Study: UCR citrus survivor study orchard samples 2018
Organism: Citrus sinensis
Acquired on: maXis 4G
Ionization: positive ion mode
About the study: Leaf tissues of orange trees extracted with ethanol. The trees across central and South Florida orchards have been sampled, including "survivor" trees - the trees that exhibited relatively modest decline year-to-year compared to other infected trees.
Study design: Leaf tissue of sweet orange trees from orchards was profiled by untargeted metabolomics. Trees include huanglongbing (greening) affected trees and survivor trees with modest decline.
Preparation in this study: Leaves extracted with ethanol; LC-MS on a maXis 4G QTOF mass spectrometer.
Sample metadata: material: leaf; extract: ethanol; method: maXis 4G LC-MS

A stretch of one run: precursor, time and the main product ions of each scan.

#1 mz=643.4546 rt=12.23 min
Dominant (50-100%): 517.3904 / 643.4554
Intermediate (10-50%): 148.9972 / 331.1897 / 518.3845
Minor (0-10%): 135.1144 / 179.0660 / 262.2527 / 313.2710 / 332.1888 / 359.1352 / 367.1739 / 379.2558 / 385.2473 / 387.2156 / 495.4067 / 535.3870 / 541.2785 / 559.2405 / 573.3073 / 603.2728 / 641.3686

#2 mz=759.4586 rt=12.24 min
Dominant (50-100%): 148.9974 / 741.4507 / 759.4575
Intermediate (10-50%): 93.0756 / 123.0819 / 301.2181 / 339.1708 / 575.5057 / 613.4791 / 614.4911 / 615.4511 / 616.4553 / 617.4593 / 633.4590 / 742.4091 / 742.4591 / 757.3727 / 757.5494
Minor (0-10%): 117.0706 / 277.1770 / 307.1306 / 338.1506

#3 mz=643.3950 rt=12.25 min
Dominant (50-100%): 643.3986
Intermediate (10-50%): 148.9975 / 517.3891
Minor (0-10%): 147.1156 / 169.0433 / 207.1355 / 225.1239 / 249.1545 / 279.1598 / 313.2743 / 331.1907 / 387.2097 / 435.6979 / 444.2558 / 495.4004 / 518.3897 / 519.4031 / 535.3914 / 640.5833 / 641.3208 / 641.4680 / 641.5099

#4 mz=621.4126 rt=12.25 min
Dominant (50-100%): 495.4058
Intermediate (10-50%): 313.2720 / 496.4078
Minor (0-10%): 95.0857 / 96.0882 / 109.1037 / 123.1184 / 165.1283 / 183.0394 / 201.1488 / 497.4083 / 561.2913 / 619.4786

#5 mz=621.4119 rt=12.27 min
Dominant (50-100%): 495.4040
Intermediate (10-50%): 183.0427 / 496.4099
Minor (0-10%): 95.0877 / 123.1173 / 137.1316 / 147.1146 / 183.1320 / 239.2351 / 257.1772 / 293.2123 / 313.2688 / 497.4103 / 561.2789

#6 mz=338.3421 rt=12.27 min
Dominant (50-100%): 338.3391
Intermediate (10-50%): 108.0903 / 114.0916 / 121.0612 / 124.0445 / 147.0112 / 156.1442 / 161.0989 / 170.1481 / 193.0821 / 211.0956 / 243.9483 / 254.1187 / 265.0992 / 321.3060
Minor (0-10%): 127.0854 / 129.1235 / 139.1244 / 165.0680 / 258.8694 / 336.1475 / 336.1867

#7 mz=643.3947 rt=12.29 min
Dominant (50-100%): 643.3945
Intermediate (10-50%): 148.9987 / 517.3875
Minor (0-10%): 81.0408 / 121.0992 / 223.1294 / 279.1497 / 280.2715 / 329.0088 / 333.2055 / 387.1521 / 443.2585 / 474.4515 / 495.3990 / 495.4358 / 497.4296 / 518.3945 / 519.4016 / 536.4066 / 598.9779 / 640.3438 / 641.3654

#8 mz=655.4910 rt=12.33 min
Dominant (50-100%): 653.4694 / 655.4980
Intermediate (10-50%): 107.0866 / 128.0760 / 132.9939 / 181.0835 / 185.1344 / 197.1158 / 207.0970 / 253.1061 / 265.2541 / 325.1626 / 375.2261 / 426.6670 / 477.2390 / 494.1569 / 506.1202 / 613.3787 / 651.4883 / 653.3215 / 653.3752 / 653.5126

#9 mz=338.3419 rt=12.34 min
Dominant (50-100%): 338.3439
Intermediate (10-50%): 95.0865 / 97.0995 / 123.0405 / 163.1537 / 164.1468 / 167.1441 / 221.2332 / 263.2341 / 321.3165
Minor (0-10%): 108.9005 / 121.0605 / 123.1119 / 142.1183 / 169.0832 / 195.2262 / 198.1886 / 219.1713 / 240.2286 / 265.0689 / 293.1530 / 321.2661

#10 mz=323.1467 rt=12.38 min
Dominant (50-100%): 323.1471
Intermediate (10-50%): 255.0643
Minor (0-10%): 121.0832 / 169.0086 / 181.0612 / 181.0824 / 183.0589 / 195.0986 / 209.0800 / 210.0672 / 219.1747 / 221.0791 / 238.1024 / 239.0421 / 241.0499 / 261.8923 / 271.0954 / 281.0719 / 297.1087 / 299.0904 / 321.1940 / 321.2446

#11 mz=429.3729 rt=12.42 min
Dominant (50-100%): 165.0897 / 427.2370 / 429.3781
Intermediate (10-50%): 97.1012 / 99.0428 / 111.0781 / 119.9571 / 135.1176 / 150.0998 / 171.1067 / 175.1087 / 177.1623 / 183.0319 / 189.0173 / 191.1044 / 197.1019 / 205.1219 / 219.1461 / 233.1618 / 234.1574 / 337.1115 / 427.3873

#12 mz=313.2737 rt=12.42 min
Dominant (50-100%): 313.2713
Intermediate (10-50%): 83.0826 / 85.1039 / 97.1020 / 97.1262 / 109.1005 / 123.0458 / 151.1454 / 187.0730 / 189.0539 / 199.0448 / 201.0552 / 211.0760 / 219.9922 / 245.0734 / 250.7611 / 253.1439 / 257.0879 / 257.1206 / 271.1614 / 276.2843 / 311.1598

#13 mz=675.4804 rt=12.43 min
Dominant (50-100%): 675.4824
Intermediate (10-50%): 184.0721 / 363.2131 / 419.2406
Minor (0-10%): 124.9978 / 137.0572 / 147.0449 / 176.0727 / 239.2360 / 240.2426 / 313.2780 / 364.2233 / 378.1359 / 390.2368 / 420.2453 / 491.4551 / 657.5138 / 672.4899 / 672.5355 / 672.5820 / 673.3511 / 673.4984

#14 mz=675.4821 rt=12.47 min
Dominant (50-100%): 184.0751
Intermediate (10-50%): 673.5009 / 675.4857
Minor (0-10%): 123.0432 / 137.1346 / 156.1129 / 184.0395 / 245.1161 / 272.1245 / 273.0947 / 295.1519 / 311.2156 / 319.1942 / 353.2027 / 420.2213 / 445.3590 / 467.1365 / 498.2025 / 584.4982 / 657.5203 / 672.4975 / 673.3710

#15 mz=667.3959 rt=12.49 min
Dominant (50-100%): 541.3892 / 667.3967
Intermediate (10-50%): 148.9986 / 181.0813 / 345.2405 / 542.3884 / 543.4000 / 544.4111 / 559.3946
Minor (0-10%): 109.1024 / 166.0630 / 221.1089 / 239.0604 / 245.1232 / 262.2532 / 280.2587 / 330.1978 / 341.1517 / 504.2695 / 542.3566 / 664.5062 / 665.3480

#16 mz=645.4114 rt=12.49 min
Dominant (50-100%): 519.4016
Intermediate (10-50%): 520.4059 / 521.4106 / 643.3954 / 643.5026
Minor (0-10%): 79.0514 / 93.0713 / 147.1169 / 148.9967 / 183.0458 / 189.1282 / 281.1687 / 313.2711 / 323.1475 / 333.2036 / 389.2332 / 521.4565 / 522.4191 / 574.4794 / 642.3228 / 642.5118 / 643.2924

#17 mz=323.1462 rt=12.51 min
Dominant (50-100%): 323.1481
Intermediate (10-50%): 235.1338 / 239.0739 / 241.0525 / 281.0764 / 282.0911 / 299.0853 / 321.1696
Minor (0-10%): 123.0851 / 185.0592 / 217.0558 / 222.1079 / 229.0617 / 237.1069 / 253.0473 / 255.0627 / 259.1099 / 265.1021 / 285.1061 / 297.1103 / 300.0964 / 306.1479

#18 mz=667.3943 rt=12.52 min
Dominant (50-100%): 667.3961
Intermediate (10-50%): 148.9955 / 541.3801 / 542.3901 / 665.3726
Minor (0-10%): 219.1080 / 253.1058 / 395.2046 / 403.2034 / 409.3052 / 469.2679 / 487.3649 / 539.5236 / 543.4019 / 553.3913 / 554.5311 / 559.3938 / 560.4089 / 604.1519 / 608.3812 / 652.2545 / 664.4725

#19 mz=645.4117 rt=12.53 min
Dominant (50-100%): 519.4068
Intermediate (10-50%): 520.4121 / 521.4155 / 643.3926
Minor (0-10%): 93.0706 / 95.0844 / 116.0702 / 147.1143 / 183.0452 / 207.1335 / 313.2763 / 329.1538 / 531.4078 / 532.4135 / 643.2708 / 643.4583 / 643.5245

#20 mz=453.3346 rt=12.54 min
Dominant (50-100%): 187.0367 / 453.3353
Intermediate (10-50%): 188.0410
Minor (0-10%): 112.0151 / 211.0930 / 223.0939 / 326.2202 / 451.2731

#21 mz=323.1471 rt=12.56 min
Dominant (50-100%): 323.1463
Intermediate (10-50%): 229.0861 / 241.0498 / 281.0768 / 297.1124 / 321.1338 / 321.1966
Minor (0-10%): 169.0403 / 184.0529 / 185.0599 / 193.0732 / 201.0526 / 211.0813 / 215.0777 / 233.8999 / 237.1210 / 259.0982 / 261.1027 / 263.1586 / 263.2088 / 265.1055 / 285.1158

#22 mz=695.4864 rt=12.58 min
Dominant (50-100%): 695.4832
Intermediate (10-50%): 531.4344 / 532.4554 / 573.4951
Minor (0-10%): 151.1454 / 153.1293 / 181.0890 / 183.0277 / 187.0357 / 267.1188 / 301.1539 / 313.2823 / 361.1616 / 453.3306 / 514.4638 / 519.3399 / 574.4885 / 575.5007 / 692.4617 / 693.3053 / 693.4240 / 693.4985

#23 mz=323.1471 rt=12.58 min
Dominant (50-100%): 323.1488
Intermediate (10-50%): 239.0694 / 281.0820 / 321.2422
Minor (0-10%): 97.0637 / 131.0545 / 137.0622 / 145.1049 / 155.0884 / 165.0703 / 183.0825 / 207.0600 / 207.0902 / 211.0753 / 215.8892 / 220.8748 / 233.1867 / 237.1144 / 279.9052 / 285.1072 / 299.0846 / 321.1283

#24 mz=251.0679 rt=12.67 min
Dominant (50-100%): 95.0505 / 123.1082 / 193.0826 / 251.0702
Intermediate (10-50%): 101.0956 / 151.0351 / 193.1950 / 195.0600 / 210.0696 / 210.1565

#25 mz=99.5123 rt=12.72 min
Dominant (50-100%): 97.0105
Intermediate (10-50%): 79.0001 / 88.0047 / 88.9992 / 98.0069

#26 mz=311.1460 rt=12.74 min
Dominant (50-100%): 311.1489
Intermediate (10-50%): 91.0524 / 95.0851 / 123.0409 / 169.0439 / 173.0575 / 179.0667 / 182.1015 / 197.0801 / 200.0429 / 203.0442 / 223.0870 / 237.1091 / 239.0745 / 242.9230 / 257.0802 / 269.0919 / 283.1118 / 286.0135 / 291.1235 / 309.1278 / 309.1587

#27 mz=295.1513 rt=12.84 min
Dominant (50-100%): 295.1543
Intermediate (10-50%): 90.9785 / 123.0429 / 139.9848 / 158.9663 / 177.0954 / 181.0818 / 196.1035 / 237.1127 / 238.1124 / 253.0838 / 256.2695 / 293.1313 / 293.1653
Minor (0-10%): 165.0857 / 167.1055 / 179.0683 / 235.1236 / 239.1646 / 257.0678 / 262.1782 / 293.1906

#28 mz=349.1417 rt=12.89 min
Dominant (50-100%): 349.1438
Intermediate (10-50%): 181.0539 / 197.1171 / 227.0655 / 233.1170 / 245.0777 / 289.1490 / 293.1345 / 347.1506
Minor (0-10%): 93.0304 / 123.0780 / 138.9068 / 142.1597 / 179.1039 / 245.1601 / 246.0874 / 251.0636 / 263.1567 / 289.1787 / 291.2182 / 325.2477 / 343.9761

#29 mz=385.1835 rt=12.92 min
Dominant (50-100%): 255.1205 / 385.1851
Intermediate (10-50%): 111.0806 / 123.0418 / 125.0228 / 137.0573 / 138.9923 / 151.0766 / 164.0806 / 181.0859 / 183.0617 / 195.1003 / 224.1006 / 235.1302 / 249.8059 / 253.1040 / 267.1234 / 270.1059 / 283.1115 / 315.1554 / 383.1732 / 383.2041

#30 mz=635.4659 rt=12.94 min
Dominant (50-100%): 635.4684
Minor (0-10%): 81.0708 / 99.0447 / 119.9568 / 135.0788 / 143.0202 / 179.1461 / 213.0666 / 281.1358 / 323.1513 / 335.2592 / 339.2840 / 345.1583 / 359.2602 / 385.1793 / 561.2987 / 586.5406 / 632.5369 / 633.1511 / 633.3475 / 633.4267 / 633.5159

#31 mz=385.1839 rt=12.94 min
Dominant (50-100%): 383.1783 / 385.1810
Intermediate (10-50%): 111.0117 / 123.0430 / 135.1137 / 137.0578 / 153.0499 / 169.0802 / 177.0905 / 179.1405 / 196.0735 / 197.0779 / 212.1036 / 214.1161 / 222.1187 / 233.1127 / 237.1086 / 253.1007 / 268.1299 / 277.2274 / 279.1197 / 383.2364

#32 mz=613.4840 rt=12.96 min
Dominant (50-100%): 613.4790
Intermediate (10-50%): 119.0869 / 123.1179 / 151.1133 / 177.1335 / 187.1496 / 335.2681 / 611.3018 / 611.3443
Minor (0-10%): 109.1010 / 133.1059 / 172.0391 / 173.1289 / 209.1179 / 213.1630 / 235.1260 / 259.2025 / 293.1451 / 399.1721 / 501.3738 / 521.4337 / 595.4861

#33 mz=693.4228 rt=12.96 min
Dominant (50-100%): 80.9475 / 635.4624 / 636.4709 / 693.4189
Intermediate (10-50%): 82.9455 / 111.1177 / 133.1044 / 165.0917 / 181.1576 / 211.2096 / 224.0964 / 227.0855 / 263.1248 / 269.1288 / 335.2608 / 363.3266 / 379.1860 / 564.5244 / 637.4733 / 638.4642 / 689.4305 / 690.5414

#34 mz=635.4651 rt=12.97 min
Dominant (50-100%): 635.4669
Minor (0-10%): 102.0991 / 123.0417 / 164.0842 / 204.1283 / 209.0840 / 277.2299 / 295.1179 / 317.2081 / 329.1553 / 335.2510 / 336.2681 / 356.3297 / 366.1986 / 509.4160 / 575.2641 / 615.5245 / 632.4522 / 633.1511 / 633.4509 / 633.5097 / 633.5651

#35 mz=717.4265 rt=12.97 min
Dominant (50-100%): 497.2770 / 595.4739
Intermediate (10-50%): 81.0735 / 109.1013 / 121.0984 / 123.0398 / 148.9962 / 196.0832 / 255.1195 / 313.2711 / 349.2528 / 441.2086 / 539.4453 / 573.4831 / 589.4767 / 590.4876 / 596.4671 / 596.5107 / 656.5816 / 715.4598 / 715.5686 / 717.4252

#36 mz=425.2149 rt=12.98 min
Dominant (50-100%): 423.2060 / 423.2363 / 425.2113
Intermediate (10-50%): 119.9609 / 123.0397 / 166.9173 / 169.0466 / 171.0618 / 179.1043 / 190.9101 / 191.1130 / 228.9288 / 235.1693 / 237.1111 / 251.1166 / 265.1426 / 277.2084 / 295.1491 / 310.1721 / 331.2289 / 349.1646 / 395.0701

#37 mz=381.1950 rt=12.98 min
Dominant (50-100%): 313.1445
Intermediate (10-50%): 80.9483 / 123.0399 / 137.0549 / 193.0877 / 243.1039 / 256.1351 / 257.0841 / 271.0609 / 307.1493 / 314.1453 / 379.1716 / 379.2304
Minor (0-10%): 113.0571 / 134.0274 / 179.1443 / 201.0605 / 223.0733 / 223.0951 / 295.1098 / 339.1520 / 372.2811

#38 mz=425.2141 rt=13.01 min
Dominant (50-100%): 423.2013 / 423.2369 / 425.2170
Intermediate (10-50%): 123.0411 / 132.9960 / 151.0764 / 166.1262 / 167.0301 / 179.0732 / 179.1071 / 181.0798 / 189.0096 / 195.1008 / 237.1118 / 340.2005 / 353.8239 / 363.2766 / 410.2393
Minor (0-10%): 161.9962 / 162.0188 / 231.0242 / 267.1597

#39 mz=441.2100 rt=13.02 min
Dominant (50-100%): 439.2339 / 441.2072
Intermediate (10-50%): 97.0618 / 119.9567 / 123.0386 / 165.0629 / 165.0900 / 181.0933 / 183.0635 / 197.0280 / 197.0774 / 209.0824 / 251.1269 / 271.1158 / 279.0694 / 281.2547 / 310.1351 / 335.9557 / 373.0067 / 381.1907 / 419.4688 / 424.0049

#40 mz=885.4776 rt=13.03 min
Dominant (50-100%): 885.4775
Intermediate (10-50%): 329.0329 / 605.2350 / 607.2530
Minor (0-10%): 116.9938 / 198.9676 / 231.0072 / 270.9861 / 271.9904 / 277.1440 / 286.9780 / 288.9898 / 301.2187 / 323.1967 / 325.2103 / 505.3247 / 597.5043 / 605.1788 / 606.2395 / 608.2537 / 609.2523 / 881.4771

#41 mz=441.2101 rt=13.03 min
Dominant (50-100%): 439.1954 / 439.2263 / 441.2104
Intermediate (10-50%): 98.0711 / 123.0423 / 137.0556 / 164.9859 / 179.0703 / 181.0438 / 181.0880 / 192.0212 / 209.0761 / 233.1151 / 237.1091 / 251.1265 / 255.0937 / 271.1203 / 304.1554 / 311.1473 / 376.1534 / 431.2585 / 439.1554

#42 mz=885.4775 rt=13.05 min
Dominant (50-100%): 885.4760
Intermediate (10-50%): 329.0274 / 605.2399 / 607.2535
Minor (0-10%): 109.1063 / 149.0035 / 169.0431 / 228.9708 / 270.9821 / 288.9939 / 311.1505 / 323.1964 / 325.2166 / 361.2817 / 389.3907 / 453.1426 / 606.2333 / 608.2516 / 609.2566 / 842.5045 / 881.6058 / 883.7325

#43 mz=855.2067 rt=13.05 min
Dominant (50-100%): 855.2121
Intermediate (10-50%): 225.0377 / 285.0068 / 299.0605 / 355.0765 / 356.0692 / 371.1012 / 853.5715
Minor (0-10%): 149.0416 / 223.0625 / 239.0835 / 267.0024 / 281.0524 / 282.0475 / 300.0647 / 301.0563 / 327.1451 / 357.0609 / 360.0241 / 372.1109 / 373.0963 / 851.4319

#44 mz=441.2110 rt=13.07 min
Dominant (50-100%): 441.2125
Intermediate (10-50%): 85.0275 / 123.0442 / 137.0584 / 140.0525 / 164.0820 / 165.0504 / 181.0849 / 193.0817 / 194.0924 / 204.9860 / 209.0811 / 219.1037 / 237.1094 / 253.1043 / 306.2459 / 325.1212 / 333.2162 / 355.1387 / 416.9993 / 439.1928 / 439.2313

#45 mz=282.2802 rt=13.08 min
Dominant (50-100%): 282.2813
Intermediate (10-50%): 83.0472 / 87.0653 / 97.1019 / 100.0733 / 112.9859 / 114.0939 / 116.1117 / 122.0322 / 128.1066 / 137.0496 / 140.1416 / 149.1313 / 169.1588 / 191.0048 / 193.0016 / 213.0546 / 213.8968 / 233.9008 / 247.2467 / 261.8926 / 279.9104

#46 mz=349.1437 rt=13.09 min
Dominant (50-100%): 349.1461
Intermediate (10-50%): 153.0462 / 234.1165 / 347.1706 / 347.2517 / 347.2926
Minor (0-10%): 80.0266 / 111.0623 / 113.0484 / 125.0203 / 165.0602 / 197.2257 / 199.0982 / 221.1141 / 223.2208 / 235.2124 / 236.1193 / 277.1393 / 278.1503 / 291.2293 / 329.1450 / 347.2188

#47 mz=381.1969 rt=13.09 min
Dominant (50-100%): 313.1452
Intermediate (10-50%): 137.0576 / 159.0443 / 169.0740 / 177.0885 / 181.0971 / 195.1000 / 197.0762 / 228.9412 / 255.1198 / 257.0838 / 258.0833 / 285.1495 / 314.1512 / 321.1660 / 379.1369 / 379.1764 / 379.2046 / 379.2433
Minor (0-10%): 139.0334 / 217.0535 / 271.0943

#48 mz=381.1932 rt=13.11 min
Dominant (50-100%): 313.1443 / 381.1895
Intermediate (10-50%): 123.0422 / 137.0594 / 179.0689 / 208.0760 / 209.0885 / 223.0939 / 230.0956 / 235.1329 / 237.1028 / 257.0787 / 265.1423 / 271.1349 / 301.1345 / 307.1227 / 308.0353 / 314.1489 / 321.1485 / 379.1428 / 379.1813 / 379.2554

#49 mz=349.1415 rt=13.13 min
Dominant (50-100%): 349.1447
Intermediate (10-50%): 293.1352 / 347.1559 / 347.1866 / 347.2219 / 347.2686
Minor (0-10%): 111.0067 / 145.0803 / 165.0491 / 185.0479 / 227.0671 / 233.1259 / 237.1136 / 245.0809 / 249.1472 / 251.0884 / 282.9986 / 288.8546 / 291.1573 / 312.1180 / 322.9295 / 333.2237

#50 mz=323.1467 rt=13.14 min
Dominant (50-100%): 323.1479
Intermediate (10-50%): 281.0818 / 321.1454
Minor (0-10%): 107.0885 / 121.0987 / 123.0419 / 163.1512 / 169.0990 / 181.0493 / 183.0779 / 191.0724 / 193.0841 / 209.0676 / 215.8889 / 219.1053 / 229.0887 / 235.1282 / 244.0678 / 253.1434 / 259.0964 / 261.8971 / 321.2091

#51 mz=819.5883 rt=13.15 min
Dominant (50-100%): 655.5393 / 819.5906
Intermediate (10-50%): 187.0371 / 209.0807 / 656.5504 / 815.5652 / 816.5712 / 817.5706
Minor (0-10%): 95.0869 / 203.1386 / 227.0085 / 243.0730 / 253.1051 / 253.1508 / 301.1459 / 349.1675 / 356.0734 / 376.1863 / 455.2545 / 657.5498 / 817.4489 / 817.4933

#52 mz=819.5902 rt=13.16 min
Dominant (50-100%): 819.5873
Intermediate (10-50%): 655.5431 / 656.5430 / 657.5481 / 817.5789
Minor (0-10%): 141.0973 / 187.0337 / 233.1160 / 389.2480 / 459.2133 / 573.4887 / 591.5037 / 637.5399 / 815.5185 / 815.5748 / 816.5711 / 816.7192 / 817.3963 / 817.4654 / 817.5222 / 817.6418 / 817.7075

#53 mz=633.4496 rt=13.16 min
Dominant (50-100%): 633.4452
Intermediate (10-50%): 507.4025 / 631.3300 / 631.4724 / 631.5387
Minor (0-10%): 123.0408 / 137.0594 / 163.0753 / 237.1139 / 271.1178 / 318.2928 / 336.2555 / 348.1787 / 353.0716 / 357.1447 / 361.3558 / 391.3116 / 400.1938 / 421.2777 / 472.4200 / 629.5598 / 630.5564

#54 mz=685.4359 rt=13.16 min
Dominant (50-100%): 685.4382
Intermediate (10-50%): 123.0458 / 331.2577 / 559.4572 / 683.5223
Minor (0-10%): 137.1001 / 179.9902 / 180.1146 / 191.0711 / 237.2169 / 269.1393 / 332.0292 / 365.1999 / 371.1612 / 397.3631 / 405.2453 / 409.2202 / 481.3255 / 514.2397 / 560.4639 / 561.5036 / 683.3663

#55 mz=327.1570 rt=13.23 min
Dominant (50-100%): 327.1591
Intermediate (10-50%): 239.0717 / 255.0640 / 285.1142 / 297.1121 / 325.1585
Minor (0-10%): 137.0583 / 151.1524 / 155.0834 / 181.0813 / 197.0797 / 203.0389 / 217.0558 / 237.1144 / 241.0529 / 243.0663 / 245.0806 / 255.1235 / 263.8887 / 271.0955 / 298.1150 / 311.1239

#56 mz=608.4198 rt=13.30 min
Dominant (50-100%): 608.4182
Minor (0-10%): 123.0439 / 123.1163 / 177.0982 / 181.0820 / 193.0816 / 205.0820 / 261.1885 / 285.1367 / 297.1852 / 301.0677 / 309.1331 / 326.1684 / 328.1621 / 546.2524 / 565.2629 / 605.3085 / 605.4594 / 605.5056 / 605.5488 / 606.2479 / 606.8038

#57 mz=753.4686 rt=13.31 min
Dominant (50-100%): 627.4609 / 628.4632 / 629.4847 / 753.4711
Intermediate (10-50%): 95.0837 / 123.0421 / 148.9950 / 194.9177 / 235.1269 / 253.0839 / 365.1889 / 433.4243 / 489.4411 / 595.4793 / 601.5165 / 625.5320 / 630.4785 / 631.4817 / 749.4898 / 750.4391 / 750.4680 / 751.4435

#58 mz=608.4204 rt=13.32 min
Dominant (50-100%): 608.4223
Minor (0-10%): 123.0436 / 123.0786 / 137.0567 / 197.0801 / 223.1125 / 239.1187 / 251.2087 / 255.1198 / 265.1409 / 307.1153 / 311.1508 / 323.1461 / 349.1374 / 351.1756 / 564.9117 / 605.3005 / 605.3848 / 605.5293 / 606.2444 / 606.2962 / 606.5144

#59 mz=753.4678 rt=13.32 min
Dominant (50-100%): 627.4659 / 753.4689
Intermediate (10-50%): 148.9967 / 628.4671 / 629.4800 / 749.5081 / 750.4982
Minor (0-10%): 181.0804 / 235.1349 / 271.1046 / 337.1724 / 339.1663 / 414.2119 / 445.1784 / 485.2752 / 609.4406 / 623.5048 / 625.4899 / 630.4792 / 750.4423 / 751.4545 / 751.5070

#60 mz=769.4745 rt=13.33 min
Dominant (50-100%): 769.4752
Intermediate (10-50%): 325.2105 / 489.2350
Minor (0-10%): 123.0377 / 149.1342 / 170.9772 / 180.9695 / 210.9855 / 251.1268 / 326.2118 / 337.1664 / 341.1652 / 371.2275 / 467.2481 / 467.2737 / 490.2384 / 519.2040 / 765.4393 / 766.3989 / 766.4630 / 767.3586 / 767.4719

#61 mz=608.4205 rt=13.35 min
Dominant (50-100%): 608.4223
Intermediate (10-50%): 605.3329
Minor (0-10%): 123.0430 / 164.1554 / 179.1023 / 181.0882 / 184.8900 / 187.1512 / 195.0668 / 197.0762 / 211.1009 / 219.1018 / 237.1042 / 295.1801 / 310.3090 / 311.1434 / 445.3235 / 553.2090 / 605.2694 / 605.4303 / 605.5251 / 606.2697

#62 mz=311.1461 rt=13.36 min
Dominant (50-100%): 311.1437
Intermediate (10-50%): 114.1251 / 123.0412 / 137.0576 / 151.0362 / 161.0958 / 179.0678 / 193.0866 / 197.0891 / 232.1304 / 247.0935 / 255.1324 / 275.2935 / 294.0784 / 309.1273 / 309.1720
Minor (0-10%): 121.0600 / 137.1307 / 155.0868 / 162.0660 / 169.0436 / 250.1089

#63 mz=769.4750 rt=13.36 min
Dominant (50-100%): 769.4767
Intermediate (10-50%): 170.9776 / 325.2082 / 489.2323
Minor (0-10%): 123.0380 / 179.0040 / 194.9948 / 195.0607 / 195.9978 / 251.1241 / 267.1189 / 339.2901 / 353.2096 / 403.1937 / 423.2301 / 436.2898 / 467.2474 / 490.2335 / 765.5628 / 767.1090 / 767.4092 / 767.4766
